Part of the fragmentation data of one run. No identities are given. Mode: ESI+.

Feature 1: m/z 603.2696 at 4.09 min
mass_to_charge <- c(127.0767, 133.0654, 181.0476, 221.1209, 225.1126, 225.1335, 259.0998, 261.1108, 262.1147, 263.1175, 278.1418, 281.1377, 309.1514, 329.2021, 346.1658, 363.1821, 365.1348, 366.1385, 366.1993, 367.1418, 369.1861, 427.2646, 434.2638, 473.2909, 481.2358, 538.2685, 596.4043, 599.5697)
rel_int <- c(4, 5, 5, 4, 4, 4, 5, 31, 8, 4, 4, 5, 4, 4, 4, 6, 100, 23, 4, 7, 4, 6, 4, 4, 4, 4, 4, 5)

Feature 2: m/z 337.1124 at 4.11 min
mass_to_charge <- c(93.0689, 105.0318, 125.0964, 131.0274, 143.0802, 145.0156, 176.0712, 177.0858, 179.0919, 186.9788, 205.0439, 207.0647, 209.1357, 214.0497, 221.1447, 245.0684, 261.1138, 274.1505, 276.1624, 295.0792, 296.2280, 299.1234, 303.2055, 319.2847, 321.1277, 334.1670, 335.1845, 335.2221)
rel_int <- c(39, 40, 39, 31, 31, 32, 35, 34, 37, 39, 34, 31, 31, 31, 32, 37, 42, 31, 31, 37, 31, 35, 42, 31, 31, 63, 53, 100)

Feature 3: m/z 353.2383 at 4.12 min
mass_to_charge <- c(95.0589, 116.9988, 126.1014, 147.0846, 149.1318, 159.1181, 175.1489, 179.1025, 183.0995, 189.1192, 195.0995, 218.0632, 227.1430, 234.0844, 245.1057, 250.0017, 261.1266, 282.1957, 293.0435, 301.1454, 307.1340, 335.2109, 336.1691, 336.3186, 351.1410, 351.1711, 351.2125)
rel_int <- c(21, 18, 21, 19, 21, 21, 21, 19, 21, 20, 19, 24, 25, 18, 20, 19, 19, 18, 22, 22, 25, 19, 18, 18, 23, 21, 100)

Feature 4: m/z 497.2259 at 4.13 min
mass_to_charge <- c(99.0432, 105.0361, 121.1034, 147.1159, 155.1130, 163.0753, 165.1360, 165.9700, 167.0708, 171.9819, 259.0941, 260.0933, 261.1096, 262.1142, 263.1183, 290.9573, 294.9596, 296.1560, 332.6638, 379.2896, 381.2438, 382.1373, 443.3231, 461.3241, 465.2921, 477.2835, 494.3357, 495.2973)
rel_int <- c(3, 4, 3, 3, 4, 3, 3, 4, 3, 3, 56, 12, 100, 16, 3, 3, 4, 4, 4, 3, 3, 3, 4, 4, 5, 3, 4, 4)

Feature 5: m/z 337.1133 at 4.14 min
mass_to_charge <- c(105.0320, 105.0707, 107.0838, 112.0874, 122.0615, 143.0897, 153.0939, 169.0091, 176.0632, 177.0937, 189.0925, 207.1419, 211.1273, 239.9776, 252.1599, 255.0128, 268.1098, 278.1585, 279.1841, 280.0020, 314.0513, 317.2106, 320.1663, 322.1868, 331.1315, 335.1126, 335.1779, 335.2175)
rel_int <- c(59, 97, 62, 62, 54, 78, 59, 76, 57, 70, 70, 51, 57, 57, 57, 62, 62, 76, 54, 57, 62, 59, 62, 59, 59, 54, 100, 59)

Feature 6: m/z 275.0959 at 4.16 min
mass_to_charge <- c(105.0319, 107.0468, 107.0900, 107.9477, 125.0608, 129.0705, 135.1217, 136.0802, 142.1054, 145.0994, 149.0613, 153.1308, 161.0603, 162.1017, 163.1093, 183.0678, 188.1579, 191.1059, 193.1353, 202.0538, 204.9897, 209.9962, 211.1417, 214.0932, 221.1150, 233.1244, 246.0872, 257.1654)
rel_int <- c(62, 65, 60, 58, 50, 50, 60, 53, 78, 100, 65, 55, 53, 60, 68, 62, 62, 58, 70, 75, 53, 73, 53, 55, 80, 60, 68, 68)

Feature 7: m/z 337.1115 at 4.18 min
mass_to_charge <- c(109.0661, 130.0697, 147.0556, 149.1342, 150.0632, 155.1055, 167.1093, 175.0147, 177.1228, 189.0590, 191.1096, 219.0913, 222.0730, 223.1301, 225.1365, 235.0043, 241.0754, 251.9642, 257.9771, 258.1085, 286.0937, 290.1844, 293.0496, 301.1886, 319.1957, 322.2117, 335.1810, 335.2198)
rel_int <- c(17, 19, 17, 17, 16, 17, 20, 16, 19, 19, 17, 17, 18, 16, 18, 31, 20, 16, 16, 18, 17, 19, 17, 30, 18, 19, 18, 100)

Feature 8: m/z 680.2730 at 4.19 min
mass_to_charge <- c(125.0585, 129.0704, 143.0968, 148.0797, 157.1029, 162.0612, 216.0674, 236.1549, 279.0977, 327.1237, 337.1058, 339.1696, 357.9099, 365.1364, 365.2600, 366.1395, 371.1894, 398.2043, 408.2419, 435.1427, 442.1556, 496.7745, 502.5347, 511.8985, 527.5460, 647.0291, 667.8707, 677.4081)
rel_int <- c(11, 9, 9, 11, 9, 10, 9, 9, 9, 10, 61, 12, 9, 100, 9, 26, 9, 11, 9, 10, 10, 11, 12, 10, 10, 9, 10, 10)

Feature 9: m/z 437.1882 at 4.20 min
mass_to_charge <- c(92.0569, 97.9735, 115.0497, 117.0676, 121.9802, 130.0709, 146.0768, 147.0797, 147.1159, 181.0467, 207.0932, 235.1335, 237.0112, 252.0146, 279.0545, 295.1918, 298.0753, 317.1403, 326.2360, 333.0482, 354.1954, 377.0081, 377.1550, 378.1591, 434.2431, 435.0556, 435.2440, 435.2632)
rel_int <- c(21, 20, 23, 20, 24, 22, 27, 23, 21, 32, 21, 49, 27, 23, 29, 25, 23, 26, 22, 23, 24, 22, 100, 24, 22, 21, 76, 91)

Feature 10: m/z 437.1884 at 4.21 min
mass_to_charge <- c(120.0923, 121.0990, 134.1042, 139.1052, 142.0801, 152.1088, 157.1021, 166.0673, 172.1070, 181.0422, 183.1001, 227.1259, 235.1331, 239.1472, 273.1208, 277.1544, 308.1418, 317.1304, 318.1468, 339.2200, 351.2132, 365.1536, 377.1554, 378.1587, 379.2661, 403.1954, 435.2326, 435.2713)
rel_int <- c(9, 9, 9, 9, 12, 9, 9, 10, 9, 11, 10, 9, 24, 9, 10, 13, 15, 24, 21, 9, 10, 12, 100, 32, 10, 9, 39, 24)

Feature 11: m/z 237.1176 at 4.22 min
mass_to_charge <- c(97.0665, 105.0329, 105.0686, 106.0371, 115.0756, 117.0934, 140.0448, 161.1259, 163.0749, 164.0755, 165.0771, 194.1535, 194.9828, 195.0666, 195.1605, 195.9126, 197.0177, 215.0164, 218.1505, 219.1354)
rel_int <- c(7, 86, 8, 12, 27, 6, 8, 7, 100, 6, 8, 7, 9, 6, 7, 7, 7, 8, 7, 7)

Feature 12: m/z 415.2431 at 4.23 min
mass_to_charge <- c(97.1032, 119.0899, 125.0952, 126.0937, 135.0434, 170.0601, 171.1008, 175.1066, 183.1000, 189.1145, 215.1214, 227.1281, 261.2068, 275.2015, 285.1862, 298.0924, 307.1339, 309.1408, 330.2346, 338.1660, 377.2281, 379.2529, 385.2101, 395.2101, 397.2227, 398.2237, 401.2732, 413.2145)
rel_int <- c(15, 15, 26, 14, 14, 14, 100, 14, 24, 42, 16, 93, 14, 14, 16, 25, 16, 15, 15, 15, 19, 14, 14, 14, 55, 15, 14, 19)

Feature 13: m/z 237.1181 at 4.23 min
mass_to_charge <- c(98.0660, 105.0329, 106.0400, 115.0752, 116.0752, 117.0874, 123.0467, 130.0867, 135.0823, 137.0235, 143.1158, 149.1293, 163.0743, 164.0804, 174.0637, 183.0866, 191.1205, 197.0149, 200.1363, 207.0931, 209.0475, 209.0809, 213.0790, 218.1416, 220.2199, 227.0588, 228.0657, 235.1811)
rel_int <- c(8, 48, 7, 38, 5, 5, 7, 5, 5, 5, 6, 6, 100, 13, 6, 6, 5, 8, 6, 5, 5, 6, 5, 6, 5, 7, 8, 6)

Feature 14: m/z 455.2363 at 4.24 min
mass_to_charge <- c(105.0340, 119.0899, 123.0851, 125.0963, 140.0448, 155.0535, 160.1179, 173.0683, 211.0827, 215.1345, 227.1323, 239.1259, 240.1267, 245.0682, 259.0997, 260.1313, 263.0772, 271.1657, 293.1761, 315.1127, 383.1631, 393.2716, 417.2566, 423.1398, 435.2775, 437.2813, 452.2618, 453.2824)
rel_int <- c(6, 6, 7, 18, 7, 6, 6, 6, 8, 7, 10, 100, 23, 7, 9, 6, 7, 6, 6, 8, 8, 7, 8, 6, 7, 7, 6, 9)

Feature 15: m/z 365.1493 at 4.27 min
mass_to_charge <- c(107.0468, 107.0879, 109.0994, 149.1366, 150.0243, 165.0721, 167.0760, 193.1243, 213.1053, 214.0759, 243.1020, 243.1422, 251.1853, 263.2322, 268.1978, 281.1312, 292.2000, 293.1661, 310.2153, 317.0112, 321.1705, 322.1405, 332.2361, 339.1506, 341.1602, 355.1092, 363.1740, 363.2103)
rel_int <- c(49, 59, 49, 51, 62, 72, 62, 54, 54, 56, 67, 56, 56, 54, 59, 54, 56, 54, 54, 51, 100, 51, 51, 62, 72, 51, 80, 74)

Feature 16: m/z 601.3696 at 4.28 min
mass_to_charge <- c(104.1069, 107.0489, 108.0541, 109.0590, 123.0794, 133.0657, 147.0786, 149.0954, 170.9430, 189.1279, 190.1361, 199.0353, 226.0624, 233.1251, 249.0783, 259.0839, 261.1074, 261.1486, 262.1106, 267.0235, 267.0950, 283.1694, 284.1716, 285.1749, 306.1661, 343.1648, 365.1355, 366.1409)
rel_int <- c(3, 56, 6, 3, 3, 4, 7, 3, 3, 9, 3, 3, 3, 3, 4, 3, 15, 3, 3, 3, 3, 100, 22, 7, 3, 3, 45, 10)

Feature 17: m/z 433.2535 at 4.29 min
mass_to_charge <- c(118.0399, 118.0831, 119.0883, 125.0952, 137.0632, 171.0990, 212.9863, 227.1272, 228.1290, 235.1721, 238.0380, 245.1383, 246.1375, 292.0777, 297.1870, 310.1383, 313.1184, 354.0901, 354.1245, 384.3562, 397.2219, 398.2234, 399.2332, 413.2189, 413.2836, 415.2332, 416.2379, 417.2265)
rel_int <- c(5, 6, 5, 14, 5, 12, 5, 97, 18, 5, 5, 61, 14, 5, 5, 5, 5, 5, 6, 5, 36, 13, 6, 7, 5, 100, 22, 5)

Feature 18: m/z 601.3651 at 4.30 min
mass_to_charge <- c(99.0412, 107.0490, 108.0552, 148.0822, 150.0657, 171.1121, 214.8038, 256.1319, 259.0957, 261.1081, 265.1682, 267.1763, 283.1710, 295.0894, 306.9808, 345.0497, 345.2159, 365.1361, 365.1899, 366.1426, 367.1552, 379.1890, 428.6882, 435.1720, 509.1402, 564.3278, 567.1702, 598.2708)
rel_int <- c(7, 18, 8, 7, 8, 7, 9, 7, 12, 18, 8, 8, 58, 9, 7, 7, 8, 100, 11, 22, 11, 10, 9, 10, 7, 7, 8, 7)

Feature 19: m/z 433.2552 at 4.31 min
mass_to_charge <- c(93.0713, 116.0136, 125.0946, 131.0683, 171.0995, 177.0884, 192.0646, 195.1023, 209.1097, 223.1341, 227.1277, 228.1292, 229.1341, 245.1384, 246.1450, 263.0838, 295.1562, 336.1873, 338.1443, 379.2469, 397.2224, 398.2282, 399.2265, 414.2849, 415.2313, 416.2399, 417.2371, 433.2534)
rel_int <- c(8, 8, 7, 7, 22, 7, 8, 8, 8, 13, 62, 15, 8, 51, 8, 8, 11, 8, 7, 7, 40, 11, 8, 14, 100, 47, 18, 17)

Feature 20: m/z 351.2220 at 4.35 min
mass_to_charge <- c(123.1160, 125.0985, 127.0700, 131.0751, 145.1185, 158.0739, 174.0454, 177.0937, 183.1377, 185.1209, 196.1451, 216.1756, 223.1301, 231.9872, 249.1472, 254.1213, 283.1550, 287.1203, 291.1166, 313.0443, 313.1885, 324.1241, 325.1093, 326.1570, 326.2001, 339.2237, 344.1341, 349.1911)
rel_int <- c(28, 25, 23, 26, 38, 23, 28, 24, 23, 28, 24, 23, 33, 25, 26, 27, 24, 34, 30, 30, 26, 26, 27, 23, 34, 24, 28, 100)

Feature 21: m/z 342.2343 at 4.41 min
mass_to_charge <- c(105.0346, 105.0707, 141.1104, 151.0732, 152.0769, 163.0753, 164.0790, 169.0064, 171.1011, 173.1284, 189.1112, 193.1579, 194.1610, 200.1232, 205.1203, 212.0701, 225.1603, 228.1236, 249.1831, 250.1855, 267.1944, 268.1884, 273.1818, 285.1022, 296.2277, 307.1848, 319.1281, 324.2161)
rel_int <- c(34, 7, 8, 9, 8, 100, 11, 8, 26, 8, 14, 12, 12, 10, 8, 7, 8, 21, 32, 12, 9, 28, 7, 9, 12, 12, 11, 27)

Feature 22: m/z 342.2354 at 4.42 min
mass_to_charge <- c(105.0320, 121.0982, 125.0953, 163.0749, 164.0769, 171.0993, 175.1480, 182.1190, 189.1127, 190.1224, 193.1556, 201.1288, 204.1933, 210.1150, 213.1671, 228.1223, 233.1364, 249.1840, 250.1887, 251.1930, 263.1256, 267.1931, 268.1922, 297.1867, 323.1832, 324.2160, 325.2189, 326.2754)
rel_int <- c(21, 6, 5, 100, 9, 18, 7, 5, 8, 4, 11, 4, 4, 5, 6, 16, 4, 24, 6, 6, 4, 8, 7, 4, 6, 17, 4, 4)

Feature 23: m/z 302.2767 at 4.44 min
mass_to_charge <- c(97.0643, 109.1013, 110.1048, 119.0856, 143.0872, 155.0535, 164.0811, 183.1726, 218.0947, 225.1423, 234.2237, 236.2382, 247.1675, 248.2331, 249.2180, 253.2472, 264.1361, 264.2307, 266.2475, 267.1742, 267.2527, 268.2497, 282.1354, 282.1655, 284.2548, 285.2576, 285.2937, 289.0338)
rel_int <- c(5, 5, 4, 4, 4, 4, 5, 10, 4, 11, 8, 29, 4, 5, 7, 4, 5, 18, 100, 10, 20, 7, 5, 5, 4, 8, 5, 5)

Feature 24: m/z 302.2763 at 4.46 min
mass_to_charge <- c(91.0523, 109.1042, 123.0388, 123.1160, 130.0481, 133.0998, 135.1123, 140.0613, 149.0103, 175.0804, 177.1307, 183.1781, 184.0969, 184.1778, 209.0636, 215.1418, 221.2273, 225.1156, 236.2366, 249.2131, 255.2446, 266.2479, 267.2509, 277.0948, 284.2556, 285.1795, 285.2658, 302.2766)
rel_int <- c(6, 7, 6, 6, 6, 6, 6, 6, 6, 6, 6, 6, 6, 6, 6, 6, 6, 6, 23, 6, 6, 100, 11, 6, 13, 7, 8, 7)

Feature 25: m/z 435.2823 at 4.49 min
mass_to_charge <- c(97.0154, 99.0451, 125.0963, 127.0744, 135.0499, 139.0747, 163.0701, 181.0876, 193.1103, 207.1017, 209.1584, 211.1416, 217.1530, 252.1282, 267.1565, 274.1436, 287.1202, 292.1692, 293.1863, 306.1588, 346.1805, 351.0364, 365.1535, 397.1573, 402.1100, 410.2328, 433.1825, 433.2558)
rel_int <- c(17, 19, 26, 15, 14, 16, 15, 14, 17, 17, 14, 17, 15, 15, 14, 14, 16, 17, 17, 15, 16, 14, 15, 15, 15, 17, 20, 100)

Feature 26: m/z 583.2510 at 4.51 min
mass_to_charge <- c(97.0721, 117.0696, 139.0676, 151.0316, 155.0980, 156.1100, 168.1080, 169.1201, 177.1121, 179.1049, 226.1549, 267.1544, 279.8488, 325.1772, 327.2422, 337.1006, 416.2392, 496.2513, 523.2216, 527.2651, 529.2963, 531.2835, 547.2410, 561.5153, 564.3884, 580.3581, 581.3302, 581.3698)
rel_int <- c(45, 47, 47, 47, 55, 45, 49, 45, 66, 51, 49, 60, 53, 47, 53, 55, 51, 49, 60, 49, 51, 74, 47, 47, 68, 83, 66, 100)

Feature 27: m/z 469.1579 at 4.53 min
mass_to_charge <- c(107.0385, 132.0878, 133.1034, 151.0195, 155.1104, 167.0655, 177.8698, 209.0291, 211.1445, 223.1360, 231.1016, 233.0720, 259.0933, 260.1031, 261.1088, 262.1131, 271.1788, 273.0616, 298.9959, 311.2315, 313.2166, 362.1731, 377.1393, 433.2347, 433.2946, 435.2665, 460.9955, 467.1508)
rel_int <- c(25, 22, 27, 24, 26, 25, 23, 24, 30, 23, 29, 64, 26, 23, 100, 34, 26, 27, 24, 31, 29, 25, 28, 24, 36, 35, 23, 23)

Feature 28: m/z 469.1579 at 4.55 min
mass_to_charge <- c(105.0687, 119.0834, 153.0938, 156.0952, 169.0995, 189.1246, 195.0995, 209.1183, 211.1099, 212.1541, 218.1446, 223.1390, 233.0778, 261.1079, 265.1554, 282.0987, 283.1550, 294.1528, 297.1457, 319.1424, 327.1093, 335.1526, 351.2341, 381.2631, 396.3138, 424.1016, 433.1292, 435.2256)
rel_int <- c(36, 32, 32, 27, 27, 29, 29, 40, 32, 32, 27, 29, 73, 100, 28, 31, 29, 36, 27, 32, 31, 27, 29, 27, 29, 28, 32, 31)

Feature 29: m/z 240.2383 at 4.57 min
mass_to_charge <- c(99.0768, 105.0338, 107.0859, 111.0834, 112.0769, 114.0962, 116.0565, 117.0031, 117.0891, 121.0990, 137.0934, 155.9685, 163.0245, 163.0761, 164.0785, 165.0925, 183.1782, 184.1267, 201.1132, 203.1859, 203.8241, 205.1577, 209.1154, 217.1004, 223.1272)
rel_int <- c(7, 39, 7, 9, 8, 6, 6, 6, 6, 7, 6, 6, 7, 100, 14, 8, 7, 7, 6, 7, 7, 6, 7, 7, 7)

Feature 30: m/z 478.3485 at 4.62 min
mass_to_charge <- c(108.0820, 109.1020, 165.1232, 183.0033, 183.1162, 185.0289, 188.1497, 203.1462, 211.1533, 221.1564, 230.1616, 249.1409, 259.1190, 267.1544, 296.1012, 316.2859, 319.2241, 331.2183, 356.1891, 369.2076, 413.2375, 423.1890, 423.4713, 424.3008, 427.2277, 432.2497, 447.1704, 475.2759)
rel_int <- c(16, 20, 19, 17, 21, 16, 17, 16, 16, 16, 17, 16, 18, 26, 17, 100, 16, 16, 17, 23, 16, 19, 18, 16, 17, 16, 18, 20)

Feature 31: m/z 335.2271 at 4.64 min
mass_to_charge <- c(108.0427, 109.1027, 121.0990, 141.0680, 142.0830, 149.0177, 149.0593, 150.0632, 170.1276, 174.0953, 187.0930, 200.1505, 203.0896, 219.2150, 219.9251, 226.0684, 239.9684, 252.0084, 254.8287, 258.0000, 268.0609, 272.1978, 298.2745, 308.2362, 316.2540, 333.1681, 333.2025, 333.3216)
rel_int <- c(49, 60, 54, 72, 51, 56, 100, 98, 60, 51, 63, 54, 60, 47, 49, 47, 56, 56, 54, 51, 51, 51, 60, 65, 49, 56, 100, 49)

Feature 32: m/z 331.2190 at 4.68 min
mass_to_charge <- c(105.0328, 107.0867, 109.0993, 117.0697, 123.1182, 125.0629, 125.0949, 126.1013, 131.0865, 135.0823, 141.0929, 143.1054, 149.0591, 150.0634, 153.0889, 167.1041, 171.1013, 189.1088, 194.0953, 259.0453, 260.2096, 267.1468, 278.2247, 279.1942, 282.1487, 293.2033, 296.1901, 311.2385)
rel_int <- c(26, 8, 13, 12, 8, 7, 17, 8, 7, 9, 9, 8, 100, 22, 8, 8, 35, 30, 8, 11, 8, 8, 8, 19, 8, 12, 12, 8)

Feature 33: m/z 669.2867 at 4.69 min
mass_to_charge <- c(107.0467, 121.0652, 129.0614, 149.0613, 155.0832, 155.1377, 161.0906, 177.1069, 211.1676, 253.1965, 275.1949, 300.1179, 311.1824, 333.2079, 349.2060, 350.2025, 366.1421, 366.2068, 384.7614, 415.2258, 420.2693, 457.1910, 467.1595, 498.7396, 538.1899, 651.5534, 666.4222, 667.6033)
rel_int <- c(67, 59, 55, 64, 64, 57, 59, 55, 55, 52, 64, 59, 55, 55, 55, 59, 100, 83, 74, 55, 55, 74, 59, 55, 59, 62, 71, 74)

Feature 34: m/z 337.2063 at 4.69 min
mass_to_charge <- c(130.9408, 133.1021, 149.0953, 168.1184, 172.1044, 199.1810, 205.1177, 218.1240, 219.1442, 245.1460, 245.3110, 247.1300, 252.2293, 256.0171, 261.1779, 284.1797, 291.1946, 317.2058, 317.2760, 335.2206)
rel_int <- c(13, 11, 13, 12, 16, 11, 12, 16, 15, 12, 13, 14, 12, 13, 14, 13, 11, 11, 13, 100)

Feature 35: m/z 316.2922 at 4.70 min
mass_to_charge <- c(105.0325, 109.1025, 136.0755, 143.1072, 147.9563, 149.0602, 150.0613, 181.1154, 197.1932, 214.2164, 233.1881, 248.2402, 250.2539, 251.2545, 252.2675, 254.1308, 261.1823, 262.2520, 263.2380, 274.0573, 278.2519, 279.1960, 280.2635, 281.2647, 293.0604, 294.0574, 294.0995, 298.2715)
rel_int <- c(10, 3, 3, 2, 2, 38, 6, 2, 6, 3, 3, 3, 25, 6, 3, 2, 3, 2, 5, 3, 4, 2, 100, 23, 3, 2, 3, 12)

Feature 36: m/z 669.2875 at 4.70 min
mass_to_charge <- c(160.0902, 170.1102, 209.1326, 223.1182, 226.8912, 227.1413, 233.0454, 233.1213, 257.1191, 289.1590, 291.1743, 294.0825, 298.2786, 337.0992, 344.6949, 348.2035, 353.1820, 358.1205, 369.1732, 386.0965, 419.2631, 429.1697, 481.7463, 513.2219, 538.7529, 569.2268, 631.3997, 651.5637)
rel_int <- c(61, 64, 64, 75, 75, 69, 61, 67, 83, 61, 78, 67, 67, 61, 72, 67, 64, 83, 83, 67, 67, 78, 78, 67, 67, 69, 100, 67)

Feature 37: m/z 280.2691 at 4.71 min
mass_to_charge <- c(94.0652, 95.0610, 105.0707, 106.0661, 110.0589, 119.0877, 122.0878, 131.0524, 133.0998, 136.1126, 149.0252, 151.0391, 161.0956, 173.0683, 173.1363, 188.0733, 191.1783, 221.2125, 239.0666, 250.2529, 251.2450, 261.1860, 262.1460, 262.2480, 264.0909, 265.2263, 267.0591, 271.1461)
rel_int <- c(54, 54, 42, 54, 48, 58, 40, 60, 40, 54, 48, 40, 40, 58, 48, 44, 48, 42, 40, 79, 40, 77, 40, 100, 42, 60, 42, 52)

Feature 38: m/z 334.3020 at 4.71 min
mass_to_charge <- c(105.0327, 105.0707, 127.0812, 130.0640, 147.0146, 149.0592, 150.0621, 173.1180, 197.1350, 214.0350, 216.1814, 222.0947, 235.1354, 251.2419, 257.1159, 263.0031, 267.0981, 268.0381, 290.1404, 290.2487, 311.0562, 311.1930, 316.2874, 317.1846, 317.2200, 332.1924, 332.2235, 334.2974)
rel_int <- c(44, 18, 17, 15, 15, 100, 22, 15, 15, 15, 17, 22, 16, 15, 23, 18, 16, 15, 18, 15, 17, 18, 27, 27, 16, 31, 19, 29)

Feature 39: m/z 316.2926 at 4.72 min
mass_to_charge <- c(95.0873, 105.0331, 107.0719, 123.1214, 136.0767, 149.0595, 150.0650, 197.0875, 197.1894, 214.2174, 238.2573, 248.2390, 249.2437, 250.2518, 251.2542, 252.2626, 262.2498, 263.2353, 264.2346, 268.2659, 278.2486, 279.1974, 280.2636, 281.2659, 282.2672, 298.2745, 299.2801, 308.1384)
rel_int <- c(2, 3, 2, 4, 2, 27, 4, 2, 6, 4, 2, 4, 2, 22, 5, 2, 4, 6, 2, 2, 3, 2, 100, 21, 5, 15, 5, 2)

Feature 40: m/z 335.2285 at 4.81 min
mass_to_charge <- c(93.0650, 105.0330, 105.0698, 106.0337, 143.1086, 149.0586, 150.0652, 150.0972, 161.0199, 169.1202, 227.1153, 239.9744, 243.1327, 260.1602, 265.0579, 273.1766, 274.1272, 290.1755, 293.1761, 296.0478, 297.8383, 298.2778, 301.1797, 313.1779, 317.2164, 325.1629, 333.1992, 333.2695)
rel_int <- c(38, 56, 38, 34, 32, 100, 85, 38, 32, 34, 33, 33, 36, 36, 42, 37, 33, 53, 32, 37, 32, 34, 42, 33, 42, 32, 55, 36)

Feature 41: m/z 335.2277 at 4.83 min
mass_to_charge <- c(105.0299, 111.0101, 149.0620, 150.0626, 160.0802, 171.1406, 173.1389, 183.1324, 189.1246, 222.0841, 231.1405, 237.0418, 237.1092, 237.2225, 269.1917, 271.2018, 280.1617, 284.1161, 298.2857, 300.2350, 303.1327, 311.1927, 316.2820, 318.0010, 319.1872, 327.1416, 333.1562, 333.1992)
rel_int <- c(15, 16, 45, 53, 17, 14, 14, 15, 16, 21, 18, 14, 13, 17, 14, 14, 14, 13, 13, 13, 15, 15, 13, 14, 24, 15, 19, 100)

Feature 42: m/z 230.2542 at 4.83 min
mass_to_charge <- c(105.0361, 108.9935, 121.0640, 128.9530, 139.0794, 149.0572, 152.1138, 163.0716, 168.9237, 184.0754, 186.0880, 187.0195, 191.0766, 193.1878, 195.1411, 196.1340, 209.0665, 212.2408, 213.2416)
rel_int <- c(51, 49, 58, 54, 51, 100, 44, 47, 51, 51, 56, 47, 67, 47, 54, 51, 63, 42, 56)

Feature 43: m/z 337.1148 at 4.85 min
mass_to_charge <- c(105.0014, 109.0731, 123.0101, 150.9878, 167.0836, 179.1131, 179.1397, 194.9745, 196.1479, 201.1616, 217.1209, 219.2091, 226.0624, 232.8815, 237.0572, 249.1566, 266.0917, 285.1930, 293.2000, 294.2121, 313.1182, 315.2011, 317.2059, 317.2802, 331.2183, 334.1996, 334.3146, 335.2215)
rel_int <- c(34, 55, 36, 41, 41, 34, 37, 36, 39, 37, 34, 37, 36, 36, 37, 41, 43, 43, 36, 37, 36, 36, 41, 41, 34, 41, 34, 100)

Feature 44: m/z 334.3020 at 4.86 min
mass_to_charge <- c(105.0350, 117.0697, 133.0930, 149.0593, 149.0929, 150.0635, 151.0645, 161.0275, 167.1067, 181.0850, 183.1378, 217.1180, 222.0829, 222.9698, 223.0987, 228.2260, 239.1805, 255.2097, 259.1638, 264.0328, 270.2724, 277.2108, 280.2668, 281.2144, 287.1339, 296.1609, 316.2775, 332.3172)
rel_int <- c(20, 11, 10, 100, 10, 25, 12, 13, 11, 11, 11, 11, 14, 10, 10, 14, 12, 11, 11, 13, 14, 11, 12, 11, 11, 10, 12, 58)

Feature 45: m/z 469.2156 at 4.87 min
mass_to_charge <- c(91.0523, 95.0823, 109.1014, 119.0827, 141.1176, 147.1180, 149.9755, 155.0882, 160.9897, 163.8201, 183.1028, 185.0235, 233.0801, 248.0938, 253.1998, 259.1542, 261.1105, 267.1519, 281.1911, 299.1370, 303.1569, 333.2043, 345.2120, 357.0941, 358.1883, 409.1845, 448.2867, 467.2542)
rel_int <- c(32, 32, 39, 59, 35, 51, 33, 32, 32, 35, 32, 33, 41, 39, 32, 38, 75, 33, 46, 33, 35, 33, 35, 43, 36, 100, 38, 38)

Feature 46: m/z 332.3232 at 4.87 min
mass_to_charge <- c(105.0326, 111.9759, 117.0762, 141.0916, 149.0605, 149.1414, 150.0677, 155.1069, 173.1165, 174.1136, 176.9931, 189.0918, 189.1246, 196.1062, 196.1479, 221.1061, 230.1375, 261.2261, 270.2726, 273.1112, 275.2100, 276.2053, 279.2273, 297.2108, 298.2058, 313.2379, 315.2328, 318.1628)
rel_int <- c(18, 6, 6, 7, 100, 6, 14, 16, 12, 6, 9, 9, 7, 6, 6, 7, 7, 6, 11, 8, 7, 7, 8, 6, 6, 6, 7, 8)

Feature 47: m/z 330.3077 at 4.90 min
mass_to_charge <- c(92.0531, 95.0862, 105.0332, 109.1014, 111.0792, 127.0812, 127.1144, 137.1306, 147.1159, 148.0725, 148.8502, 149.0606, 150.0622, 155.1050, 185.0992, 199.0212, 200.0379, 215.0369, 231.0917, 245.9624, 264.2714, 266.2831, 273.1767, 278.2447, 288.1118, 294.2807, 295.2277, 295.2789)
rel_int <- c(7, 9, 15, 7, 8, 7, 8, 6, 7, 7, 8, 100, 16, 13, 8, 7, 7, 7, 7, 7, 9, 7, 7, 10, 7, 26, 11, 9)

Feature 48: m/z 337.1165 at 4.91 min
mass_to_charge <- c(127.1104, 143.0802, 180.0777, 204.0598, 209.1614, 222.0695, 227.1369, 227.1788, 229.1552, 239.1374, 250.0425, 259.1926, 261.1715, 262.9999, 277.1603, 309.1864, 319.2239, 320.1927, 321.1683, 321.2345, 335.2166)
rel_int <- c(16, 14, 14, 15, 16, 12, 22, 19, 13, 16, 17, 14, 15, 17, 15, 23, 12, 15, 21, 15, 100)

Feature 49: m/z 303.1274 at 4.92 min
mass_to_charge <- c(109.0682, 135.0822, 136.9025, 137.1399, 145.1017, 147.0893, 148.1257, 149.1365, 151.1050, 163.0777, 173.1101, 179.1875, 183.1108, 189.1382, 217.1941, 236.1273, 239.1926, 249.1565, 256.1762, 259.1413, 260.8277, 262.1814, 263.0988, 266.1467, 283.1616, 287.1990, 301.1342, 301.1761)
rel_int <- c(43, 47, 43, 41, 51, 57, 53, 59, 47, 43, 47, 57, 47, 53, 43, 47, 43, 51, 43, 47, 49, 55, 55, 53, 47, 100, 65, 45)

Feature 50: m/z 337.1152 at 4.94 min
mass_to_charge <- c(99.0826, 109.1014, 123.0586, 125.0495, 137.0560, 137.1072, 143.1077, 145.1065, 147.1182, 148.0022, 151.1098, 171.1014, 178.9959, 209.0261, 211.0882, 226.1130, 247.1330, 251.2007, 270.0175, 272.1947, 290.1639, 303.1532, 311.1858, 317.1667, 335.2207)
rel_int <- c(35, 30, 30, 30, 29, 32, 35, 32, 29, 33, 36, 32, 29, 28, 36, 29, 29, 35, 28, 32, 29, 32, 28, 29, 100)

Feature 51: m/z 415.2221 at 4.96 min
mass_to_charge <- c(91.0556, 105.0717, 107.0858, 119.0855, 124.9940, 135.0806, 145.1256, 147.0652, 153.0888, 183.1000, 195.1160, 202.0564, 240.1684, 255.1111, 257.1094, 281.1299, 293.2123, 316.1194, 319.0960, 323.1116, 329.1874, 331.1746, 357.1690, 379.2505, 380.2619, 394.7279, 399.2800, 413.2726)
rel_int <- c(7, 8, 7, 100, 7, 20, 9, 13, 12, 7, 9, 9, 9, 8, 8, 7, 10, 7, 8, 9, 8, 7, 7, 11, 8, 7, 7, 12)

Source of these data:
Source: Homo sapiens
Mass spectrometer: maXis
Material: skin swab
Title: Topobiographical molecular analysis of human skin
